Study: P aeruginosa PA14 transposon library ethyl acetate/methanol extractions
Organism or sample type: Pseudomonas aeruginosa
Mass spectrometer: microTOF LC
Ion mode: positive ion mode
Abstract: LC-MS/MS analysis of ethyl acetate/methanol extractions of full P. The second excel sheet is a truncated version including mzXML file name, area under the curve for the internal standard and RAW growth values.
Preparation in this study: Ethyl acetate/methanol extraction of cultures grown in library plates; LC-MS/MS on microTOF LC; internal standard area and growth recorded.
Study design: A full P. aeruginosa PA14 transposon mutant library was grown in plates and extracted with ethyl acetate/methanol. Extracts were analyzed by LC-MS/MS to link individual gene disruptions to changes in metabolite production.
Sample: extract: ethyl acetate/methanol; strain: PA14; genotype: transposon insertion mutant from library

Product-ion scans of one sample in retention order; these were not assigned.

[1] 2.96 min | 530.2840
peak_mz,norm. int. %
127.087,22
138.060,8
155.081,30
158.091,9
191.051,10
202.014,11
217.165,8
229.155,100
230.148,9
243.207,10
245.133,9
254.112,8
274.154,8
277.117,12
283.127,10
284.111,9
288.121,10
306.105,8
376.131,11
418.111,8
426.046,9
436.517,12

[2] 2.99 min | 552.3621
peak_mz,norm. int. %
116.073,4
165.132,4
183.146,27
211.143,44
212.142,9
215.140,4
227.110,4
229.152,100
230.158,6
233.096,4
252.124,4
275.115,4
324.226,13
326.209,4
331.236,4
339.677,4
341.111,4
394.346,5
413.094,4
439.231,4
473.700,5
483.742,5

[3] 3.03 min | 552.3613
peak_mz,norm. int. %
101.952,11
183.149,21
193.127,9
197.125,10
211.143,51
212.145,8
218.114,10
229.151,100
234.128,9
276.162,9
299.142,10
306.217,10
322.180,8
324.222,19
342.238,13
342.903,13
382.175,9
421.284,8
429.712,11
439.291,12
460.175,8
547.259,7

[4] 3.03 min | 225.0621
peak_mz,norm. int. %
146.051,3
152.050,6
153.046,11
156.971,5
170.061,9
179.059,100
180.065,14
181.072,8
182.084,3
184.093,4
197.073,6
207.055,21
212.056,4
225.065,15

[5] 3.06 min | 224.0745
peak_mz,norm. int. %
125.037,4
130.039,3
146.993,5
147.070,3
152.048,9
153.059,4
168.070,4
170.069,8
171.052,16
178.051,4
179.059,100
180.066,28
181.076,10
182.083,6
195.072,3
197.067,9
198.084,4
206.066,4
207.053,38
208.061,13
209.124,5
212.047,4

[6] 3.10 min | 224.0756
peak_mz,norm. int. %
135.014,4
152.048,10
153.042,5
154.069,4
171.053,4
179.061,100
180.061,19
181.072,5
184.968,4
196.079,5
197.068,14
207.055,33
208.055,10

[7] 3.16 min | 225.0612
peak_mz,norm. int. %
125.037,4
130.039,3
137.970,4
140.959,5
147.054,3
152.047,4
153.044,5
170.058,10
171.058,7
178.028,11
179.058,100
180.064,13
181.070,7
185.107,3
197.069,5
207.054,24
208.058,3
212.063,3
225.062,5

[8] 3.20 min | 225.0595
peak_mz,norm. int. %
120.041,12
125.036,6
130.039,4
138.060,4
150.038,5
153.043,18
154.054,7
159.062,5
170.058,5
171.057,4
172.963,7
178.031,26
179.059,100
180.061,60
181.077,8
184.067,4
185.063,5
197.073,19
207.053,49
207.147,7
208.054,7
212.065,5

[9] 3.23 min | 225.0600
peak_mz,norm. int. %
105.026,4
120.044,4
152.051,11
159.070,6
170.061,6
171.053,6
178.027,4
179.059,100
180.068,16
181.068,4
197.071,14
207.057,36
209.051,4
212.053,5

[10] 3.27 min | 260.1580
peak_mz,norm. int. %
95.046,7
98.052,6
127.998,6
134.068,4
146.059,14
147.063,9
147.992,5
154.023,4
158.059,6
159.065,9
172.068,5
173.090,5
175.066,43
175.961,6
177.028,5
186.088,11
187.090,8
188.067,7
198.081,5
199.036,4
260.161,100

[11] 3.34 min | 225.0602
peak_mz,norm. int. %
152.048,12
153.043,8
171.053,6
179.058,100
180.061,35
181.076,4
197.067,4
207.053,34
208.063,4

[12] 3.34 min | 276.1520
peak_mz,norm. int. %
70.065,10
146.063,22
149.079,13
161.994,10
162.059,13
175.060,13
176.066,8
177.070,8
188.076,12
191.060,11
192.941,15
198.101,11
198.928,12
214.085,10
225.059,10
234.958,8
240.135,8
245.109,10
258.151,100
259.149,23
260.121,9
260.914,13

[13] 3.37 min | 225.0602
peak_mz,norm. int. %
129.038,4
152.050,12
153.042,5
179.058,100
180.063,26
197.072,14
207.054,37
208.058,6
212.056,4

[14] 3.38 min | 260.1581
peak_mz,norm. int. %
124.973,10
144.048,11
146.059,11
147.074,11
158.055,12
159.067,54
160.043,11
162.056,28
172.073,27
174.055,11
175.063,100
176.068,14
183.074,12
184.088,10
186.092,16
188.071,13
189.082,10
200.098,12
202.087,12
207.110,11
215.130,12
254.956,12

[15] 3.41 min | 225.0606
peak_mz,norm. int. %
152.050,6
153.049,4
170.060,4
171.056,5
179.059,100
180.062,23
181.071,4
197.069,5
207.055,31
208.056,6
225.064,8

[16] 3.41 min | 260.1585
peak_mz,norm. int. %
105.032,20
107.047,20
119.072,22
120.041,22
146.063,37
147.066,49
158.065,25
159.065,100
164.110,26
167.062,22
172.074,78
173.080,19
175.063,82
176.067,45
184.067,20
186.092,30
188.073,46
198.083,33
200.106,20
200.937,34
226.131,22
258.144,22

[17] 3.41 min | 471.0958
peak_mz,norm. int. %
158.091,7
182.144,5
216.047,10
244.121,10
247.043,100
248.053,10
256.127,6
265.057,8
290.017,7
317.074,5
356.984,5
388.996,8
393.219,6
422.120,5

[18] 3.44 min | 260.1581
peak_mz,norm. int. %
97.988,11
142.986,18
145.044,12
146.054,15
147.016,11
158.051,16
159.068,98
160.058,12
162.058,28
172.073,35
174.055,11
175.060,100
176.070,15
179.060,10
183.074,12
185.080,12
186.089,60
187.093,12
188.067,15
216.929,12
219.934,11
242.153,10

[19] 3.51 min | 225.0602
peak_mz,norm. int. %
129.030,3
156.061,3
171.054,6
179.058,100
180.065,56
181.069,3
197.068,6
207.052,19
208.059,5
212.049,12
213.059,5
225.064,11

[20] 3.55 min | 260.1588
peak_mz,norm. int. %
116.046,10
130.068,10
144.040,13
145.052,12
146.059,37
147.066,12
158.060,64
159.066,80
160.071,20
162.054,31
172.076,32
173.081,25
175.061,100
176.064,27
184.079,14
186.091,35
187.087,11
188.069,46
198.083,27
200.094,11
209.069,10
232.123,11

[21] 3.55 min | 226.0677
peak_mz,norm. int. %
128.055,4
130.039,4
152.044,11
153.050,14
154.046,4
170.063,6
171.057,3
178.876,4
179.057,100
179.976,4
180.066,57
181.069,16
184.078,6
185.089,4
197.071,10
198.012,4
198.087,4
201.969,4
207.051,21
208.059,4
212.054,30
213.056,5

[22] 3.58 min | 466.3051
peak_mz,norm. int. %
105.068,11
143.101,12
158.079,14
177.172,13
183.115,15
184.111,12
209.129,16
211.148,22
213.165,21
241.199,18
243.187,12
255.170,31
262.193,13
295.198,19
310.246,13
319.240,43
337.251,100
338.262,25
377.220,12
394.283,14
412.277,80
413.288,35

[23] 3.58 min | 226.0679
peak_mz,norm. int. %
128.048,5
129.046,4
130.035,5
152.052,4
153.043,3
156.062,4
170.059,5
171.058,5
178.848,4
179.060,78
180.065,100
181.072,10
182.072,4
185.064,4
207.054,16
208.060,6
209.065,5
212.057,16

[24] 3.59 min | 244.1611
peak_mz,norm. int. %
98.988,17
120.042,15
130.061,19
146.059,9
158.063,14
159.065,100
162.059,12
168.078,14
172.076,24
174.047,16
175.066,17
176.071,11
184.074,25
185.081,17
186.076,22
189.135,13
192.066,11
216.132,10
226.132,12
242.152,13

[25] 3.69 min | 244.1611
peak_mz,norm. int. %
135.088,9
146.059,11
159.065,100
160.066,22
160.149,11
169.170,10
172.072,51
173.081,11
175.059,24
178.949,10
184.070,21
200.107,20
206.981,16
242.157,19

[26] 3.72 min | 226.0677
peak_mz,norm. int. %
121.105,5
147.109,4
152.051,4
153.051,4
155.068,3
170.058,4
179.057,51
179.972,5
180.064,100
181.070,18
183.066,4
183.860,4
185.063,3
186.044,4
195.063,4
197.086,8
207.054,5
208.063,13
212.058,23
226.064,4

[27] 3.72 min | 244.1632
peak_mz,norm. int. %
120.040,10
130.061,7
146.059,12
147.062,19
153.059,8
156.030,13
158.067,10
159.069,100
160.071,22
161.078,13
172.077,27
174.021,10
175.064,23
184.070,38
185.081,21
186.091,13
189.074,11
197.089,21
200.107,8
242.148,28

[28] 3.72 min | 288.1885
peak_mz,norm. int. %
101.946,4
117.057,4
140.996,3
159.068,42
160.075,15
168.078,5
172.070,9
173.075,6
184.079,3
186.086,4
188.072,5
198.087,4
200.062,5
210.093,3
211.092,4
214.084,5
262.946,4
270.185,100
271.184,42
272.181,5
285.186,6
286.175,4

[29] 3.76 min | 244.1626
peak_mz,norm. int. %
89.041,6
101.946,8
119.073,6
130.078,6
147.070,6
159.067,100
160.070,26
168.092,5
172.073,39
173.073,7
175.057,11
184.073,23
185.083,18
186.064,5
188.067,5
190.092,7
196.955,5
198.092,11
200.947,10
242.149,17

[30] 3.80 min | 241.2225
peak_mz,norm. int. %
101.948,11
130.068,13
131.073,10
145.049,19
158.059,17
159.069,100
160.076,8
170.067,24
172.075,91
173.081,9
183.066,13
184.072,94
185.084,50
186.070,8
199.099,20
204.012,9

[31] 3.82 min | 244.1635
peak_mz,norm. int. %
70.065,3
130.065,6
146.059,6
158.057,5
159.067,100
160.070,20
168.081,4
170.067,4
172.075,37
173.076,9
174.080,5
175.067,4
184.073,35
185.083,24
186.082,10
199.063,4
242.155,31

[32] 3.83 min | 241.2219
peak_mz,norm. int. %
158.059,15
159.065,69
160.077,17
167.071,7
168.078,23
169.079,10
170.053,7
172.073,73
176.020,6
181.088,8
181.998,6
184.074,100
185.082,54
186.062,7
198.084,8
200.116,7
205.061,6
212.066,6
213.116,11

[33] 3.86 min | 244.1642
peak_mz,norm. int. %
128.041,3
145.052,4
158.060,8
159.068,100
160.068,8
161.079,3
172.075,49
173.078,9
175.059,13
184.079,5
186.093,6
242.152,7

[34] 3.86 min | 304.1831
peak_mz,norm. int. %
104.048,5
131.067,8
133.044,5
146.060,8
158.056,5
159.065,18
160.077,21
162.055,6
174.062,19
176.067,9
184.071,18
185.086,6
186.089,7
188.076,7
198.091,11
203.031,7
212.103,8
213.121,6
216.114,9
284.165,8
286.181,100
287.181,25

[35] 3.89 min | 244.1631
peak_mz,norm. int. %
92.062,5
120.039,4
141.057,4
144.040,4
146.052,3
159.068,100
160.070,19
172.075,39
173.079,13
174.089,3
175.061,6
183.066,3
184.078,5
185.077,4
186.089,14
187.055,5
201.081,4
202.114,4
203.112,3
242.158,9

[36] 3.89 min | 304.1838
peak_mz,norm. int. %
130.068,7
158.051,9
159.063,9
161.054,7
162.051,10
175.065,27
176.066,7
184.070,24
189.083,8
198.093,12
200.071,7
201.073,11
202.082,10
214.066,10
226.112,9
240.135,7
267.035,7
285.089,8
286.178,100
287.183,22
301.174,7
302.175,8

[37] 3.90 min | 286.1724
peak_mz,norm. int. %
116.046,30
132.083,29
146.059,28
156.046,26
159.069,25
160.074,46
170.059,29
175.062,44
176.071,24
183.066,63
184.077,100
185.081,27
186.056,46
188.067,63
198.089,76
199.099,33
202.081,34
210.093,35
222.029,34
240.135,31
268.171,30
270.179,50

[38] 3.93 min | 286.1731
peak_mz,norm. int. %
142.925,68
146.055,53
155.076,51
158.054,55
159.075,89
160.069,92
162.059,68
168.086,43
171.066,62
173.081,62
174.055,55
183.067,100
184.076,75
185.084,83
186.088,92
188.076,66
196.077,68
198.089,64
201.136,60
226.122,98
240.148,68
270.184,62

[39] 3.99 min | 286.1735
peak_mz,norm. int. %
147.069,16
154.067,22
156.086,21
158.064,28
159.065,44
160.020,15
160.077,25
161.078,30
171.057,15
172.081,31
174.060,24
175.063,58
182.092,15
183.066,62
184.071,81
185.084,23
186.056,35
198.087,100
199.098,22
212.107,21
226.126,21
236.102,19

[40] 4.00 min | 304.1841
peak_mz,norm. int. %
97.069,8
103.056,5
132.082,6
146.059,6
159.070,26
160.069,6
174.047,5
175.059,15
184.076,5
185.072,5
186.056,25
188.067,5
198.101,6
199.071,6
201.082,8
214.098,5
244.989,8
252.134,6
271.059,7
286.179,100
287.178,5
302.175,7

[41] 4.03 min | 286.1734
peak_mz,norm. int. %
131.066,20
146.059,33
156.081,24
158.056,33
159.063,53
162.052,15
171.074,15
172.074,34
174.049,22
175.059,53
176.067,16
183.065,21
184.073,100
185.078,40
186.060,29
188.071,19
198.089,88
199.090,22
226.119,17
240.130,16
260.111,15
268.162,34

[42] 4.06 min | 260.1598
peak_mz,norm. int. %
146.059,14
147.067,15
158.061,5
159.067,12
175.063,100
176.067,14
186.080,5
188.069,23
189.076,5

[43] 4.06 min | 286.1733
peak_mz,norm. int. %
147.065,12
158.056,32
159.064,92
171.058,15
172.075,34
175.063,21
176.077,18
179.966,14
183.067,43
184.074,41
185.082,51
186.058,55
196.070,20
197.087,13
198.090,100
199.098,22
202.084,11
212.108,25
215.879,11
240.126,12
268.172,13
284.189,13

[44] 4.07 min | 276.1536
peak_mz,norm. int. %
118.066,6
130.068,7
146.057,25
147.068,28
159.070,29
160.040,12
162.051,13
174.054,15
175.060,78
176.070,12
177.090,7
178.050,20
179.052,7
186.093,13
188.071,16
192.057,7
202.093,11
204.104,8
224.095,7
273.203,16
274.182,100
276.157,25

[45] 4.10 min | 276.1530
peak_mz,norm. int. %
132.042,7
134.060,6
148.077,9
159.070,32
160.044,11
161.046,9
170.100,8
172.073,11
173.076,7
175.060,100
176.066,14
179.052,7
188.066,23
189.078,7
202.088,17
203.094,9
204.094,7
214.118,7
243.157,6
248.162,6
273.205,29
274.182,83

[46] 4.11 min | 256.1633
peak_mz,norm. int. %
105.065,10
134.068,9
146.058,43
147.065,17
159.070,23
161.046,8
169.021,8
172.084,8
173.081,7
174.053,18
175.060,61
184.075,53
185.081,53
186.055,100
188.069,46
189.074,23
196.070,11
200.068,27
201.073,10
202.078,11
213.069,8
249.047,8

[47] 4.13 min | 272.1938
peak_mz,norm. int. %
131.081,3
146.059,6
158.056,6
159.068,70
160.074,16
162.057,5
168.080,5
172.074,44
173.077,14
175.063,16
184.075,55
185.083,38
186.090,16
188.072,5
200.072,3
270.185,100

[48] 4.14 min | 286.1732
peak_mz,norm. int. %
158.060,31
159.065,100
162.054,22
168.078,12
170.062,12
172.075,33
174.050,13
175.065,29
183.064,17
184.075,40
185.079,20
186.067,12
188.072,16
196.074,10
198.090,84
199.096,34
200.075,30
201.082,15
202.089,10
226.117,10
240.135,12
284.202,15

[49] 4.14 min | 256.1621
peak_mz,norm. int. %
71.956,7
144.040,11
146.059,12
147.067,7
159.071,43
160.074,14
172.075,36
175.062,100
176.062,9
184.077,26
185.081,11
186.053,88
188.069,42
195.108,7
197.110,6
198.093,14
200.068,8
202.078,7
212.075,8
214.094,7
230.117,8
253.950,7

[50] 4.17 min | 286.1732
peak_mz,norm. int. %
130.066,11
158.060,33
159.069,100
160.071,33
162.053,47
172.075,51
173.084,12
174.055,16
175.059,22
176.074,16
183.067,50
184.075,65
185.078,22
186.081,35
188.071,17
196.074,10
198.091,84
199.089,30
210.090,11
212.106,12
226.132,11
240.135,19

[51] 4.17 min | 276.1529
peak_mz,norm. int. %
120.042,3
146.060,13
147.065,15
159.068,29
162.056,10
172.070,6
175.062,100
176.067,11
178.049,8
179.056,4
186.090,25
187.096,7
188.070,16
189.075,4
202.086,30
217.108,5
230.185,3
273.202,10
274.182,77

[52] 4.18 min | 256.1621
peak_mz,norm. int. %
130.061,6
146.060,25
147.070,12
158.057,9
159.072,24
170.059,4
174.055,9
175.064,36
176.075,3
184.083,4
185.090,5
186.054,100
187.052,9
189.092,4
195.972,4
200.068,6
202.078,7
229.113,5
235.926,4

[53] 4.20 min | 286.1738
peak_mz,norm. int. %
144.042,10
146.058,14
156.075,9
158.058,11
159.066,69
160.071,13
162.056,17
172.073,24
174.055,17
175.060,34
176.069,10
183.068,27
184.075,68
185.083,14
186.081,30
188.074,11
196.073,10
198.091,100
199.094,17
212.105,17
226.124,11
240.137,10

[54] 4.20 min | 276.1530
peak_mz,norm. int. %
130.061,6
133.051,11
146.064,10
147.067,13
158.059,6
159.067,35
160.067,12
161.079,5
172.074,14
174.059,12
175.062,100
176.066,18
178.042,6
186.090,13
188.075,9
189.075,20
202.086,24
216.104,6
230.116,5
242.152,6
273.205,5
274.179,91

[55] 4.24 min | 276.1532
peak_mz,norm. int. %
142.005,3
146.057,7
147.071,10
154.038,3
159.066,15
160.057,4
172.072,5
174.062,4
175.062,100
176.064,7
178.053,4
186.088,9
188.066,25
189.079,3
192.070,3
202.088,5
212.140,4
230.118,7
231.114,3
273.199,5
274.178,65
276.157,31

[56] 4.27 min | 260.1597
peak_mz,norm. int. %
104.047,3
146.059,12
147.067,24
162.053,5
174.053,5
175.063,100
176.066,12
186.055,29
188.070,23
189.077,6
258.148,16

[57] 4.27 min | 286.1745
peak_mz,norm. int. %
146.056,11
156.081,9
158.058,33
159.066,60
160.074,16
161.077,9
162.055,20
171.066,7
172.075,38
174.055,12
175.062,22
176.069,13
183.067,41
184.075,95
185.082,23
186.082,22
188.067,12
198.090,100
199.098,28
212.105,18
226.120,12
240.136,17

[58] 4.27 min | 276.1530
peak_mz,norm. int. %
104.048,5
119.073,5
133.047,4
146.059,14
147.068,13
159.067,12
161.070,8
168.061,5
173.081,10
174.092,5
175.061,92
177.070,4
178.055,5
186.102,8
188.070,17
189.076,15
200.071,4
202.088,8
216.123,5
273.199,27
274.183,100
276.157,23

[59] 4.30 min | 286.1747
peak_mz,norm. int. %
146.058,10
156.078,8
158.059,27
159.068,47
160.073,10
162.055,23
171.068,6
172.076,22
173.080,7
174.054,16
175.062,14
176.068,7
183.068,33
184.076,86
185.081,21
186.069,6
188.071,11
198.091,100
199.095,14
212.106,11
226.123,12
240.136,14

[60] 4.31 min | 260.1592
peak_mz,norm. int. %
146.058,16
147.066,23
159.068,4
174.055,5
175.063,100
176.067,15
186.055,32
187.060,6
188.071,28
189.078,7
200.099,4
202.089,5
258.147,21

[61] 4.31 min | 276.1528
peak_mz,norm. int. %
104.048,7
107.014,6
132.037,5
146.064,14
147.068,11
148.081,5
158.063,4
159.061,7
160.072,11
161.071,9
172.070,7
173.073,4
175.063,61
176.065,11
186.045,7
188.069,21
189.074,9
234.119,5
242.145,5
258.152,5
273.207,30
274.184,100

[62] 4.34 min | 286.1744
peak_mz,norm. int. %
130.068,5
158.059,19
159.067,49
160.071,9
162.053,19
172.075,25
173.080,5
174.053,7
175.061,15
176.067,9
183.066,16
184.074,49
185.080,11
186.077,8
188.068,5
198.089,41
199.097,7
212.108,5
226.123,10
240.138,7
268.171,6
286.179,100

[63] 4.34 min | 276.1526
peak_mz,norm. int. %
146.057,5
148.065,3
159.066,11
160.070,14
161.070,5
162.059,4
173.078,5
174.082,5
175.062,66
176.059,5
178.050,4
186.088,5
188.068,26
189.082,8
192.070,3
193.065,3
202.087,20
219.173,4
231.128,4
254.030,4
273.201,22
274.184,100
